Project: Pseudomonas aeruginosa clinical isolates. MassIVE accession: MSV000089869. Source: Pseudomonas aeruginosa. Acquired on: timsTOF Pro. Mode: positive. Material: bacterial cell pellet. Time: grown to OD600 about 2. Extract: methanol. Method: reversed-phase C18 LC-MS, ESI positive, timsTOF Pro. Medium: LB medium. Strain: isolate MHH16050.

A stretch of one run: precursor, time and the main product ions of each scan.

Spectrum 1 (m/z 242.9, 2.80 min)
High: 86.6, 70.7
Mid: 84.6, 84.6, 83.6
Low: 184.9, 130.3, 87.6, 85.6, 82.6, 69.7, 68.7, 67.7, 65.7, 57.8, 56.8, 54.8

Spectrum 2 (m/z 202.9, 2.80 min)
High: 86.6
Mid: 202.9, 184.9
Low: 185.9, 183.9, 167.0, 158.1, 158.1, 148.1, 143.2, 130.3, 130.2, 130.2, 129.2, 105.4, 88.5, 87.6, 86.1, 84.6, 78.6, 75.7, 74.7, 70.7, 57.8, 56.8

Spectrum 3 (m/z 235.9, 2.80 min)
High: 84.6, 70.7
Mid: 129.3, 110.4, 84.6, 72.7, 56.8
Low: 165.1, 146.1, 138.2, 130.2, 128.2, 115.4, 112.4, 82.6, 71.7, 55.8, 54.8

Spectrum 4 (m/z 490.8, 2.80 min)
High: 243.8, 86.6
Mid: 261.9, 227.9, 226.8, 216.9, 210.9, 202.9, 199.9, 183.0, 133.2, 102.4, 87.6, 84.6, 70.7
Low: 473.5, 376.4, 357.3, 340.2, 328.1, 312.0, 262.9, 244.8, 244.8, 225.8, 215.9, 211.9, 181.9, 157.1, 155.1, 149.1, 138.2, 98.4, 85.6, 74.7, 70.7

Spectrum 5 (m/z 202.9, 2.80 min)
High: 86.6
Mid: 202.9, 184.9, 87.6
Low: 202.9, 185.9, 183.9, 175.0, 166.9, 158.1, 157.1, 155.1, 155.1, 148.1, 143.2, 140.2, 140.2, 138.2, 134.7, 130.2, 117.3, 109.4, 103.4, 99.5, 95.9, 88.5, 84.6, 72.7, 70.7, 67.7, 55.8

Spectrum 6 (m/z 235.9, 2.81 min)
High: 84.6, 70.7
Mid: 146.1, 129.3, 110.4, 84.6, 72.7, 56.8
Low: 138.2, 130.2, 128.2, 111.4, 85.6, 82.6, 82.6, 73.7, 55.8

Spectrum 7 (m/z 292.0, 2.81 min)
High: 274.9, 136.2, 120.3, 107.4, 91.5, 84.6
Mid: 292.0, 275.9, 246.9, 237.4, 220.9, 206.9, 201.9, 183.9, 179.0, 174.0, 169.0, 165.1, 154.1, 147.1, 146.1, 143.2, 141.2, 129.3, 121.3, 108.4, 105.4, 85.6, 84.6, 70.7, 56.8
Low: 241.8, 237.8, 192.9, 177.0, 86.0

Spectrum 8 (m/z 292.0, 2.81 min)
High: 274.9, 120.3, 107.4, 84.6, 84.6
Mid: 292.0, 246.9, 214.9, 206.2, 186.0, 172.5, 171.0, 165.0, 146.1, 136.2, 129.3, 129.2, 121.3, 114.3, 103.4, 101.5, 93.5, 91.5, 85.6, 69.7
Low: 282.9, 275.9, 258.9, 186.9, 184.9, 174.0, 171.0, 165.1, 164.0, 163.1, 139.1

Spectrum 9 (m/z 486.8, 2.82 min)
High: 243.9, 86.6, 70.7
Mid: 486.8, 242.9, 241.9, 225.9, 147.2, 136.2, 131.3, 129.3, 110.4, 84.6
Low: 356.3, 319.0, 272.8, 271.9, 244.9, 237.9, 224.9, 219.8, 213.9, 211.9, 187.0, 177.9, 152.1, 139.2, 127.2, 127.2, 125.3, 112.4, 95.5, 87.6, 85.6, 81.6, 56.8

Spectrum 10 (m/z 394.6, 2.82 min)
High: 244.8, 232.8, 104.4, 84.6, 61.8, 56.8
Mid: 273.9, 262.8, 233.8, 232.9, 219.8, 218.8, 202.9, 187.9, 173.0, 155.1, 147.1, 139.1, 134.2, 131.2, 122.3, 115.4, 102.4, 97.5, 88.5, 85.6, 74.7, 72.7, 70.7, 68.7
Low: 346.2, 311.0, 245.8, 216.8, 170.0, 159.1

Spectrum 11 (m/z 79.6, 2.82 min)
High: 79.6, 64.7
Mid: 61.8, 47.8
Low: 79.6, 65.7, 65.7, 63.7, 62.8, 49.8

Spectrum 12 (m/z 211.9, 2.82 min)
High: 194.9, 166.0, 125.3, 70.7
Mid: 211.9, 197.9, 184.0, 170.9, 170.0, 169.0, 153.1, 152.1, 140.1, 138.2, 127.3, 100.4, 86.6, 70.7, 60.8
Low: 211.9, 195.9, 194.8, 184.8, 170.5, 167.0, 165.1, 155.1, 155.1, 153.0, 144.2, 140.1, 135.2, 124.2, 113.8, 97.5, 83.6

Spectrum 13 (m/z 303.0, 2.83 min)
High: 143.2, 133.2, 86.6
Mid: 200.9, 171.0, 110.4, 88.5, 87.6, 87.6, 84.6, 83.6, 72.7
Low: 262.9, 255.9, 228.9, 204.9, 203.9, 202.9, 188.0, 170.0, 170.0, 169.0, 166.0, 160.9, 160.1, 156.1, 155.1, 155.1, 146.1, 145.1, 134.2, 116.3, 94.5, 75.7, 74.7, 70.7

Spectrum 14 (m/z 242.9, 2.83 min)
High: 86.6, 70.7
Mid: 84.6, 84.6, 83.6, 69.7
Low: 180.0, 130.3, 129.3, 101.5, 99.5, 87.6, 85.6, 72.7, 71.7, 56.8

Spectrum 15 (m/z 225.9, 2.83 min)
High: 208.9, 125.3, 70.7
Mid: 225.9, 84.6
Low: 210.9, 209.9, 207.9, 207.8, 206.9, 196.9, 181.0, 169.1, 163.0, 159.1, 157.0, 156.1, 155.1, 154.1, 153.2, 147.2, 141.2, 138.1, 130.3, 129.3, 127.3, 110.4, 108.4, 88.5, 86.6, 84.6, 84.6, 76.6, 72.7, 69.7

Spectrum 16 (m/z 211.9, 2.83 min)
High: 211.9, 194.9, 166.0, 125.3, 70.7
Mid: 197.9, 195.9, 184.0, 170.9, 170.0, 169.0, 165.1, 155.1, 154.1, 153.1, 126.3, 117.3, 115.3, 113.3, 86.6, 80.6, 79.6, 73.7, 71.7
Low: 192.8, 167.1, 164.9, 155.1, 152.1, 143.1, 142.2, 127.3, 126.3, 99.5, 95.5, 84.6

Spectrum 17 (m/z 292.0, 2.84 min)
High: 274.9, 120.3, 107.4, 84.6
Mid: 292.0, 275.9, 246.9, 196.9, 169.0, 165.1, 163.1, 154.1, 151.1, 147.1, 146.1, 139.1, 136.2, 129.3, 129.2, 112.4, 112.3, 103.4, 93.5, 86.6, 85.6, 84.6, 67.7, 56.8, 55.8
Low: 258.9, 212.9, 191.9, 186.0, 166.0, 147.2, 139.1

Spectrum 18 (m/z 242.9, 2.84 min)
High: 86.6, 70.7
Mid: 84.6, 84.6, 83.6, 69.7, 56.8
Low: 147.2, 130.3, 129.3, 110.4, 101.5, 87.6, 71.7, 58.8, 57.8

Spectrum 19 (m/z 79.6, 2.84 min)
High: 79.6, 64.7
Mid: 62.8, 61.8, 47.8
Low: 79.6, 63.7, 61.7, 49.8

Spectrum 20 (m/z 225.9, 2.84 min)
High: 208.9, 125.3, 86.6, 70.7
Mid: 181.0, 147.2, 121.2, 113.3, 98.5, 84.6, 67.7, 56.8
Low: 225.9, 210.9, 210.9, 209.9, 207.9, 183.0, 182.9, 181.0, 166.9, 162.0, 154.1, 153.1, 136.2, 130.3, 129.3, 122.3, 97.5, 83.6, 69.9, 68.7

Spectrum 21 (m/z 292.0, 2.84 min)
High: 274.9, 246.9, 120.3, 107.4, 84.6
Mid: 292.0, 275.9, 247.9, 218.8, 169.0, 165.1, 146.1, 136.2, 131.2, 130.3, 112.4, 108.4, 103.4, 101.5, 91.5, 85.6, 70.7, 67.7, 56.8
Low: 227.9, 218.8, 206.9, 201.9, 174.0, 158.1, 158.1, 152.1, 151.0, 144.1, 137.1, 81.5

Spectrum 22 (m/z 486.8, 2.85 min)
High: 243.9, 86.6, 84.6, 70.7
Mid: 486.8, 244.9, 242.9, 241.9, 131.3, 87.6, 84.6
Low: 456.3, 453.3, 311.0, 308.0, 280.9, 256.9, 225.9, 224.9, 224.9, 213.9, 166.0, 153.1, 152.1, 151.2, 147.2, 136.2, 129.3, 125.3, 101.5, 101.5, 96.5, 83.6, 81.6, 69.7, 67.7

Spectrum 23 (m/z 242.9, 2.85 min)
High: 86.6, 70.7
Mid: 130.3, 84.6, 84.6, 83.6, 69.7
Low: 129.3, 101.5, 87.6, 86.6, 85.6, 71.7, 57.8, 56.8

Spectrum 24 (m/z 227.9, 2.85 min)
High: 210.9, 127.3, 86.6, 70.7
Mid: 227.9, 183.0, 156.1, 155.1, 147.2, 113.3, 110.4, 99.5, 98.5, 85.6, 84.6, 84.6, 72.7, 71.7, 69.7, 57.8, 56.8, 56.7
Low: 181.0, 181.0, 167.0, 159.0, 157.1, 155.1, 148.1, 142.1, 141.2, 136.2

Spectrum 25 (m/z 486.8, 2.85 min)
High: 243.9, 86.6, 70.7
Mid: 486.8, 355.3, 241.9, 224.9, 152.1, 129.3, 101.5, 84.6, 84.6, 69.7
Low: 372.5, 354.3, 291.9, 267.9, 244.9, 244.9, 225.9, 213.9, 208.9, 198.9, 181.0, 172.0, 166.0, 162.0, 147.2, 131.3, 130.3, 127.2, 113.4, 110.4, 101.5, 86.6, 85.6

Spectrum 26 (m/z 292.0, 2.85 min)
High: 274.9, 136.2, 120.3, 107.4, 85.6, 84.6
Mid: 292.0, 275.9, 246.9, 218.8, 201.8, 192.9, 186.0, 165.1, 163.1, 146.2, 135.2, 128.3, 127.3, 113.3, 104.4, 103.4, 91.5, 84.6, 77.6, 70.7, 56.8
Low: 276.9, 258.9, 241.8, 190.9, 186.0, 174.0, 171.0, 169.0, 152.1

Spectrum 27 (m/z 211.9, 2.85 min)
High: 211.9, 194.9, 169.0, 166.0, 153.1, 125.3, 70.7
Mid: 196.9, 188.9, 184.0, 154.0, 147.1, 139.2, 126.3, 115.3, 114.4, 113.4, 97.5, 93.5, 87.6, 86.6, 84.6, 82.5, 81.5, 56.8
Low: 211.9, 194.8, 184.8, 170.0, 168.0, 167.0, 167.0, 155.1, 155.1, 153.0, 110.4

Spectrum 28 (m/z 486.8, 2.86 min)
High: 243.9, 86.6
Mid: 486.8, 244.9, 241.9, 147.2, 131.3, 84.6, 70.7
Low: 383.5, 355.3, 354.3, 267.9, 225.9, 224.9, 214.8, 152.1, 130.3, 129.3, 124.3, 120.3, 87.6, 84.6, 83.6, 72.7, 71.7, 69.7, 56.8

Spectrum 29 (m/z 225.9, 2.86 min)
High: 208.9, 125.3, 70.7
Mid: 209.9, 183.0, 181.0, 127.3, 86.6, 84.6
Low: 225.9, 210.9, 210.8, 208.9, 198.9, 197.9, 183.9, 181.0, 171.9, 171.0, 163.1, 160.0, 156.1, 153.1, 151.1, 147.2, 139.2, 135.2, 130.3, 105.4, 105.3, 94.5, 83.6, 82.6, 71.7, 69.7, 67.7

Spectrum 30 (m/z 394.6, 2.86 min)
High: 244.8, 232.8, 187.9, 104.4, 61.8
Mid: 260.8, 233.8, 198.9, 170.0, 134.2, 102.4, 88.5, 84.6, 74.6, 56.8
Low: 349.3, 312.8, 245.8, 243.8, 234.8, 215.8, 214.9, 194.9, 188.9, 185.0, 177.9, 159.1, 140.2, 130.3, 130.2, 115.3, 106.4, 94.5, 83.6, 72.7, 62.7

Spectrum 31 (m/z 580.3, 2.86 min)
High: 316.0, 243.8, 228.9, 216.9, 84.6, 74.7, 72.7
Mid: 446.2, 288.0, 262.9, 261.9, 244.8, 226.8, 188.9, 171.0, 148.1, 144.1, 133.2, 129.2, 128.2, 127.2, 102.4, 88.5, 56.8
Low: 361.3, 260.9, 246.9, 200.9, 188.0, 145.2, 103.4, 100.5, 85.6, 73.7, 70.7, 68.7

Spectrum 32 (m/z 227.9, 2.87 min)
High: 210.9, 86.6, 84.6, 84.6, 70.7
Mid: 211.9, 209.9, 183.0, 156.1, 147.2, 129.3, 127.3, 110.4, 102.4, 98.5, 87.6, 85.6, 72.7, 71.7, 55.8
Low: 227.9, 208.9, 205.9, 184.0, 181.0, 171.0, 169.0, 166.1, 165.0, 159.0, 148.2, 126.3, 69.7

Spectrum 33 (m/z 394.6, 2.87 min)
High: 244.8, 232.8, 187.9, 104.4, 84.6, 61.8, 56.8
Mid: 262.8, 261.8, 260.8, 226.8, 170.0, 147.2, 134.2, 94.5, 86.6, 84.6, 74.7, 70.7, 57.8
Low: 347.2, 329.1, 234.8, 218.8, 214.9, 197.9, 189.9, 188.9, 166.0, 164.1, 140.2, 130.2, 130.2, 122.2, 74.7, 55.8

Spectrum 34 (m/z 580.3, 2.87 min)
High: 243.8, 216.9, 188.9, 72.7
Mid: 317.1, 316.0, 261.9, 244.8, 228.9, 187.0, 171.0, 145.2, 133.2, 129.2, 112.4, 102.4, 88.5, 86.6, 84.6, 74.7, 70.7
Low: 362.3, 292.9, 226.8, 225.8, 214.9, 200.9, 198.9, 145.1, 142.2, 127.3, 126.3, 100.5, 75.7, 68.7, 57.8

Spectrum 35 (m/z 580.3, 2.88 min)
High: 243.8, 216.9, 72.7
Mid: 580.3, 316.0, 261.9, 228.9, 226.8, 188.9, 187.0, 129.2, 102.4, 84.6, 74.7
Low: 447.2, 417.9, 361.3, 344.2, 298.0, 287.9, 269.9, 244.8, 214.9, 200.9, 189.9, 181.9, 145.2, 133.2, 130.2, 126.3, 124.3, 112.3, 110.4, 101.5, 100.5, 55.8

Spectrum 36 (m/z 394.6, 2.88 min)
High: 244.8, 232.8, 187.9, 104.4, 84.6, 61.8, 56.8
Mid: 262.8, 260.8, 226.8, 216.8, 170.0, 134.2, 106.4, 102.4, 86.6, 84.6, 74.7
Low: 256.9, 245.8, 233.8, 214.9, 189.9, 188.9, 181.9, 173.0, 169.1, 167.0, 150.1, 149.1, 136.2, 105.4, 103.4, 94.5, 88.5, 87.5

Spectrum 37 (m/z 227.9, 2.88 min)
High: 210.9, 127.3, 86.6, 85.6, 84.6, 70.7
Mid: 227.9, 156.1, 155.1, 141.2, 112.4, 110.4, 99.5, 96.5, 84.6, 83.6, 82.6, 72.7, 71.7, 56.8
Low: 222.9, 210.9, 183.0, 166.1, 151.1, 147.2, 142.1

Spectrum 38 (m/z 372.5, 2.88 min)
High: 84.6, 70.7
Mid: 355.3, 310.0, 308.0, 257.3, 256.8, 249.8, 242.8, 208.9, 208.9, 207.9, 192.9, 181.0, 180.0, 178.0, 174.0, 160.0, 156.1, 147.2, 139.2, 136.2, 136.1, 110.4, 110.3, 102.4, 90.5, 87.6, 87.6, 85.6, 84.6, 81.6, 74.7, 57.8, 56.8
Low: 141.1

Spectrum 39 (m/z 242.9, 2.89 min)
High: 86.6, 84.6, 70.7
Mid: 84.6, 83.6, 69.7
Low: 147.2, 130.3, 101.5, 87.6, 85.6, 71.7, 57.8, 56.8

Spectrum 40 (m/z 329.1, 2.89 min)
High: 229.9, 70.7
Mid: 196.9, 133.2, 72.7
Low: 230.9, 212.9, 176.9, 170.9, 169.1, 136.2, 131.7, 127.3, 126.3, 98.5, 84.6, 71.7, 55.8
